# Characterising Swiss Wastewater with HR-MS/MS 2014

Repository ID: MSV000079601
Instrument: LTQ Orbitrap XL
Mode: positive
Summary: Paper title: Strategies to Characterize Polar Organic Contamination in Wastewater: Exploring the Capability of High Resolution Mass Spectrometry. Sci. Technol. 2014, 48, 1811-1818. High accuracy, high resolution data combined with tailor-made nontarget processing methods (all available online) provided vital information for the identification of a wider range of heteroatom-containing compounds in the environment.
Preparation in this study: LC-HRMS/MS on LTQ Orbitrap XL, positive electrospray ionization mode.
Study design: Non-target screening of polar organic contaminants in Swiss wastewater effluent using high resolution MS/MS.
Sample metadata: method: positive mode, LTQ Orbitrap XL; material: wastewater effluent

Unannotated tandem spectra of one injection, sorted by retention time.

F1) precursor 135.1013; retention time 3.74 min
[58.9390, 161] [69.0057, 141] [72.9632, 474] [88.9193, 999] [89.8756, 84] [116.9925, 748]

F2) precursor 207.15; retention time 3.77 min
[71.8987, 133] [88.8982, 186] [119.0772, 79] [122.9425, 69] [132.9473, 257] [136.9840, 125] [144.9058, 205] [150.9245, 341] [161.0089, 334] [164.9616, 229] [174.1194, 79] [179.0211, 261] [188.9946, 999] [191.8512, 138]

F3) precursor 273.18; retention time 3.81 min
[102.0136, 44] [120.9058, 138] [148.9079, 80] [149.9145, 119] [166.9519, 55] [195.9882, 999] [230.9857, 444] [237.9885, 42] [255.0355, 195]

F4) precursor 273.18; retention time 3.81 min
[102.1207, 79] [121.1376, 197] [149.0896, 210] [150.0955, 283] [167.0666, 250] [193.0490, 51] [196.1011, 999] [231.1380, 286]

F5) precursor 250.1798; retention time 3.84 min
[90.8867, 141] [157.9119, 336] [161.0078, 83] [163.0267, 54] [167.9673, 53] [178.1563, 65] [188.0349, 57] [204.0414, 155] [205.9916, 64] [215.0231, 66] [217.9290, 80] [222.0472, 65] [232.0153, 999] [232.9799, 114]

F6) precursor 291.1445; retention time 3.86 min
[122.9103, 461] [180.9676, 89] [229.9581, 999] [246.9792, 69] [257.9398, 297] [260.0105, 43] [260.9213, 481] [272.9630, 183] [275.0449, 202] [276.0241, 193]

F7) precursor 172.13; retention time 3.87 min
[126.0790, 56] [127.8562, 76] [136.9475, 42] [139.8147, 134] [153.9915, 999] [154.8687, 159]

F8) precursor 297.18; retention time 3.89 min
[122.9199, 637] [187.0118, 93] [232.1066, 85] [233.0031, 102] [233.9568, 999] [251.1113, 89] [252.0072, 70] [261.0518, 410] [262.0169, 880] [278.0922, 67] [279.0238, 351] [279.9830, 178] [281.0410, 69] [282.0249, 176]

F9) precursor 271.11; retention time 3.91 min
[85.8892, 590] [166.8506, 999] [224.9660, 79] [225.9288, 80] [226.9946, 109] [234.9473, 51] [242.9908, 89] [252.9517, 474] [253.8907, 94] [255.9506, 42]

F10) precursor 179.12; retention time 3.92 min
[102.9462, 93] [106.9613, 45] [132.8917, 77] [136.9777, 331] [146.8753, 66] [150.8620, 230] [160.9026, 999] [161.8912, 140]

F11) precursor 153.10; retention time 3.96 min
[82.9751, 191] [92.9445, 51] [94.9159, 58] [104.9264, 65] [106.8575, 82] [109.0811, 112] [110.0283, 86] [111.0192, 166] [121.0286, 164] [125.0518, 254] [134.8987, 999] [135.8536, 439]

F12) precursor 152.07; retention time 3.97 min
[110.0202, 140] [123.9883, 62] [133.8627, 222] [134.8974, 999]

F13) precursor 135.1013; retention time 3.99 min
[73.0254, 999] [88.9131, 953] [90.8849, 95] [93.0297, 109] [102.8739, 172] [116.9418, 595]

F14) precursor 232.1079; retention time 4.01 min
[158.9754, 62] [172.9576, 116] [186.9215, 96] [196.8554, 42] [203.9569, 720] [213.9722, 999] [214.8777, 171]

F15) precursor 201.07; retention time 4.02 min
[104.9220, 797] [105.8760, 999] [113.9611, 62] [115.9343, 65] [136.9691, 100] [138.9902, 55] [155.0416, 75] [159.0081, 92] [164.9891, 41] [168.9470, 192] [170.0012, 52] [173.0492, 139] [182.9213, 732] [184.0351, 290]

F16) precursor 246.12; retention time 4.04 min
[96.0241, 45] [113.9897, 148] [159.9925, 693] [203.9882, 152] [227.9609, 999]

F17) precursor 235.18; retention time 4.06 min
[85.9401, 999] [178.9545, 80] [189.0121, 52] [190.9473, 101] [206.9181, 72] [216.9754, 486] [217.8592, 130]

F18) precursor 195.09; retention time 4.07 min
[137.9190, 999] [148.9802, 67] [150.9939, 49] [152.0641, 94] [153.1109, 60] [162.9488, 88] [166.9592, 109] [176.9176, 379]

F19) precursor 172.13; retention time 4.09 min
[111.9940, 71] [125.8731, 60] [127.9540, 90] [139.8394, 212] [153.9028, 999] [154.8829, 215]

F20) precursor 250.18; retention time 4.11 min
[90.9931, 44] [118.9343, 702] [129.9706, 197] [138.0552, 53] [161.9635, 42] [165.0074, 50] [189.9901, 46] [203.9903, 180] [205.1059, 41] [205.8980, 52] [213.9292, 53] [222.0055, 73] [231.9754, 999] [232.8849, 159]

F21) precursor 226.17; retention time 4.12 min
[125.9386, 69] [141.8639, 71] [142.9205, 441] [143.9196, 499] [153.8705, 252] [165.9977, 67] [169.9080, 426] [179.8970, 160] [183.9606, 379] [190.0009, 66] [193.9409, 142] [197.9811, 105] [207.9343, 999] [208.8943, 426]

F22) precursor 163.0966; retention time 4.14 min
[69.8917, 125] [96.9449, 78] [105.9788, 74] [108.9637, 72] [118.9496, 435] [119.8446, 127] [122.0794, 94] [122.9746, 396] [123.9223, 870] [132.8812, 97] [133.9182, 556] [136.9353, 339] [147.0170, 999] [148.0027, 308]

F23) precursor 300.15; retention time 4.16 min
[149.8474, 64] [211.0342, 98] [219.8656, 71] [234.0721, 78] [240.0446, 109] [253.9971, 267] [256.0239, 74] [258.0830, 62] [262.2423, 61] [264.0104, 146] [267.9893, 64] [271.9595, 61] [281.9789, 999] [282.9173, 232]

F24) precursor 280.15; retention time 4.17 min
[154.9828, 60] [166.0344, 53] [192.0916, 46] [208.0353, 85] [220.0965, 98] [233.9239, 79] [236.0103, 48] [243.8958, 52] [247.8735, 147] [252.0972, 41] [262.0392, 999] [262.9674, 179]

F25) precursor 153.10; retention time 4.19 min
[83.9463, 202] [92.8961, 149] [95.0221, 93] [104.9343, 86] [108.9721, 186] [110.9520, 257] [124.9163, 286] [134.9139, 999] [135.9463, 54]

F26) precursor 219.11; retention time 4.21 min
[136.9572, 82] [154.8336, 88] [158.8615, 290] [159.8922, 144] [162.9854, 83] [173.0370, 281] [174.0056, 166] [174.8932, 138] [176.9593, 169] [187.9197, 80] [190.9874, 197] [200.8720, 999] [201.9881, 354] [202.9687, 167]

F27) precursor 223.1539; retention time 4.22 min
[125.9176, 41] [139.9623, 246] [142.9216, 639] [152.9060, 90] [160.9520, 65] [165.0088, 44] [178.9532, 80] [180.9350, 51] [183.0318, 65] [188.9312, 41] [192.9160, 102] [206.9450, 999] [207.9022, 307]

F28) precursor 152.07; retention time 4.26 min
[70.0472, 51] [71.9462, 61] [75.9429, 267] [78.9700, 63] [80.8917, 42] [94.0431, 161] [107.9780, 283] [108.9647, 165] [109.9136, 383] [119.9866, 86] [121.8748, 147] [123.9877, 492] [133.9565, 999] [134.9251, 707]

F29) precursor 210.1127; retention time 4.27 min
[126.0049, 65] [133.9379, 50] [139.9768, 50] [148.0121, 62] [151.9977, 99] [166.0055, 205] [166.9850, 56] [169.9392, 631] [180.0490, 90] [181.9717, 125] [183.9191, 207] [185.0331, 76] [193.9554, 999] [194.9683, 172]

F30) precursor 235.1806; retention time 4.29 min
[85.9310, 999] [178.9155, 116] [188.8909, 71] [216.9359, 178]
